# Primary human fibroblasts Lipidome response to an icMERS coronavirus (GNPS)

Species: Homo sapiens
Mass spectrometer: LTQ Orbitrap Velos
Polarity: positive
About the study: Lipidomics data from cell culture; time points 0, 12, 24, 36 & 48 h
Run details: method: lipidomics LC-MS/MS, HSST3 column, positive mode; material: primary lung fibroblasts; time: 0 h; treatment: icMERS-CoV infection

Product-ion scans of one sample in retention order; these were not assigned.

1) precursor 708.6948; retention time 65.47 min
691.7793   89
690.7646   88
689.8542   35
677.8025   8
676.8363   10
673.6639   21
672.6335   9
663.5190   42
653.6016   13
651.6926   10
650.7080   100
649.7463   10
648.6876   15
647.4615   11
632.7324   62
631.8017   9
621.8226   13
605.6845   8
603.6101   12
582.4959   32
581.4345   44
580.4525   31

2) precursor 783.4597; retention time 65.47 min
766.5178   44
765.9105   42
764.7932   19
747.9171   3
725.9103   4
724.6765   13
723.5532   21
409.4809   76
408.4783   57
407.4366   100
391.4426   34
389.4567   39
342.0262   11
341.0927   8
340.0074   21
307.3640   4
184.1093   6

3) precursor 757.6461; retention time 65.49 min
740.7877   9
739.8213   100
738.8235   21
725.8134   9
721.8486   7
713.7112   4
700.7341   5
699.6763   83
698.7816   15
697.7019   11
672.7511   23
645.7314   26
644.6648   24
626.7624   6
625.9746   4
616.6724   6
505.3391   6
503.0704   7
489.5688   4
475.4568   4
429.2326   4
281.0737   7

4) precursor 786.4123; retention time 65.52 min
769.7205   10
768.7799   39
767.8411   21
754.8967   3
728.8334   4
727.8165   9
726.6886   11
725.7588   4
699.5586   16
645.6727   3
601.6366   6
558.7430   4
448.4227   39
392.3402   7
339.3210   10
184.9187   4
184.0017   100

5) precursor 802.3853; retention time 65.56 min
785.8066   9
784.7942   40
783.7904   38
770.7620   4
759.6934   8
744.6855   4
743.6924   6
742.7770   9
741.6907   6
661.6804   84
617.6475   3
534.5468   3
185.0936   4
184.0133   100

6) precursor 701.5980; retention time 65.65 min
684.6528   5
683.7002   100
682.7360   51
681.8231   5
643.6887   3
641.6481   5
448.4056   4
431.3665   98
430.3847   93
429.4093   48
377.3701   11
376.3591   14
375.3249   10
359.3158   35
358.3413   42
357.3362   33
269.2843   6

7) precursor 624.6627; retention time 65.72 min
606.7524   35
605.7977   8
588.6955   3
383.2738   3
357.3187   4
356.4099   100
338.3874   4
325.3172   4
324.3498   14
323.3471   11
300.3297   59
268.2792   9
267.2873   9

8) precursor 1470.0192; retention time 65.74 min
1453.3977   21
1452.3417   12
1427.4951   9
1421.7546   9
1412.2919   13
899.6571   18
898.5311   12
897.6017   100
896.9338   11
895.6193   22
881.6785   20
879.6682   38
877.7113   12
875.6581   12
871.7001   73
869.5983   39
866.7205   13
853.6688   43
851.6478   15
844.6659   14
601.5110   14
575.7537   12

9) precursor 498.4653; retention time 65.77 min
498.4654   100
483.4380   1
479.5362   1
297.3336   1
269.3026   1
268.2990   1

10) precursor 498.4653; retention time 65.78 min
481.5376   46
480.5226   75
339.4147   100
338.4188   66

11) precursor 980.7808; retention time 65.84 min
963.9224   51
963.0146   60
962.1617   29
948.9320   11
945.9897   11
945.2811   7
922.9222   8
922.0630   12
921.0385   11
920.0127   7
895.8932   7
827.6770   19
733.7910   32
691.7128   13
663.6803   9
659.5754   9
657.6411   9
597.5580   35
596.8793   7
503.4201   30
367.3285   100
231.1138   11

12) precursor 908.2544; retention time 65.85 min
431.0854   23
429.0872   28
361.0247   50
360.0277   39
359.0270   88
357.0663   58
356.0687   48
355.0688   100
343.0149   22
342.0163   23
341.0163   51
301.0577   22
300.0613   20
299.0607   61
285.0085   37
281.0498   41
239.0942   47
225.0422   59
223.0801   17
222.0843   19
221.0835   80
149.0444   74
